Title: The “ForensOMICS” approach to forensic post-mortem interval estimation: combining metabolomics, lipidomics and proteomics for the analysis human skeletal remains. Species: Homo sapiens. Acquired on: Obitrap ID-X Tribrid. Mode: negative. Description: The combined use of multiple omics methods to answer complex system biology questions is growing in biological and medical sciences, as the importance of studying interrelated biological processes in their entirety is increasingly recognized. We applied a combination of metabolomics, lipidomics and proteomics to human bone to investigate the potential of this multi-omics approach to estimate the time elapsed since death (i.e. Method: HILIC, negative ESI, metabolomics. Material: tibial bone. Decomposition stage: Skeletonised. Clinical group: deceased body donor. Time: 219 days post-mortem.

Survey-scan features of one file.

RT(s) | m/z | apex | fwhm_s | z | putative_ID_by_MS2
628 | 684.604 | 2.6e6 | 5 | 1 |
628 | 711.623 | 6.1e5 | 5 | 1 |
628 | 808.615 | 3.0e5 | 6 | 1 |
629 | 764.576 | 8.2e5 | 78 | - |
629 | 561.534 | 1.8e5 | 5 | 1 |
631 | 682.633 | 2.0e5 | 4 | 1 | C42H84NO5-
632 | 677.549 | 3.6e5 | 5 | 1 |
634 | 605.560 | 3.7e5 | 5 | 1 |
638 | 831.560 | 3.3e5 | 72 | - |
639 | 696.648 | 7.3e5 | 5 | 1 | C43H86NO5-
639 | 686.620 | 4.2e5 | 5 | 1 |
639 | 954.649 | 1.8e5 | 120 | - |
639 | 730.646 | 1.6e5 | 5 | - |
639 | 740.675 | 2.9e5 | 5 | 1 | C45H90NO6-
643 | 708.648 | 4.0e5 | 5 | 1 |
643 | 698.620 | 2.1e5 | 5 | 1 |
646 | 765.576 | 3.5e5 | 76 | - |
647 | 763.574 | 1.4e6 | 79 | - |
647 | 753.545 | 4.7e5 | 77 | 1 |
647 | 696.648 | 3.9e5 | 5 | 1 | C43H86NO5-
647 | 686.620 | 1.8e5 | 5 | 1 |
647 | 832.563 | 1.8e5 | 75 | - |
652 | 781.684 | 5.2e5 | 6 | 1 |
652 | 687.663 | 2.4e5 | 9 | 1 |
653 | 661.648 | 2.7e5 | 8 | 1 |
659 | 722.664 | 1.7e5 | 5 | 1 |
664 | 589.565 | 1.7e5 | 5 | 1 |
665 | 545.528 | 1.8e5 | 6 | 1 |
681 | 806.623 | 1.2e6 | 112 | 1 |
681 | 795.592 | 6.5e5 | 111 | - |
681 | 797.591 | 3.9e5 | 84 | 1 |
683 | 801.658 | 2.9e5 | 7 | 1 |
683 | 715.695 | 2.8e5 | 6 | 1 |
692 | 815.674 | 2.1e5 | 6 | 1 |
692 | 805.620 | 1.9e6 | 112 | - |
692 | 873.607 | 4.1e5 | 84 | 1 |
692 | 796.594 | 3.9e5 | 110 | - |
692 | 547.544 | 1.7e5 | 5 | 1 |
710 | 835.612 | 8.1e5 | 124 | - |
710 | 837.614 | 2.6e5 | 124 | - |
710 | 833.652 | 1.7e5 | 88 | - |
712 | 769.741 | 2.2e5 | 10 | 1 |
713 | 743.726 | 2.9e5 | 7 | 1 |
733 | 868.633 | 2.5e5 | 146 | - |
736 | 836.615 | 5.5e5 | 117 | - |
740 | 797.773 | 3.9e5 | 9 | 1 |
743 | 823.788 | 1.7e5 | 10 | 1 |
743 | 771.757 | 3.6e5 | 7 | 1 |
749 | 1053.881 | 1.5e6 | 5 | 1 |
750 | 877.659 | 1.9e6 | 132 | - |
766 | 878.662 | 1.3e6 | 132 | - |
766 | 880.662 | 2.9e5 | 124 | - |
767 | 867.631 | 3.6e5 | 141 | - |
767 | 869.630 | 2.4e5 | 113 | 1 |
768 | 825.804 | 4.9e5 | 9 | 1 |
769 | 851.819 | 2.9e5 | 10 | 1 |
772 | 799.788 | 3.6e5 | 7 | 1 |
779 | 879.661 | 6.4e5 | 131 | - |
794 | 909.677 | 2.3e5 | 55 | 1 |
796 | 879.850 | 7.1e5 | 9 | 1 |
798 | 853.834 | 6.9e5 | 8 | 1 |
798 | 905.866 | 2.9e5 | 10 | 1 |
802 | 827.820 | 2.5e5 | 8 | - |
804 | 922.709 | 1.9e5 | 127 | - |
808 | 919.706 | 1.2e6 | 125 | - |
808 | 893.866 | 1.7e5 | 8 | 1 |
817 | 920.709 | 8.7e5 | 122 | - |
820 | 921.708 | 4.7e5 | 122 | - |
822 | 907.881 | 1.2e6 | 8 | 1 |
823 | 933.897 | 3.4e5 | 9 | 1 |
825 | 881.866 | 1.1e6 | 7 | 1 |
830 | 855.850 | 2.0e5 | 8 | 1 |
834 | 921.897 | 2.3e5 | 7 | 1 |
837 | 987.786 | 2.3e5 | 137 | - |
844 | 977.757 | 1.8e5 | 87 | 1 |
845 | 988.789 | 1.7e5 | 161 | - |
848 | 935.912 | 9.1e5 | 7 | 1 |
852 | 909.897 | 7.4e5 | 7 | 1 |
857 | 883.881 | 1.8e5 | 8 | 1 |
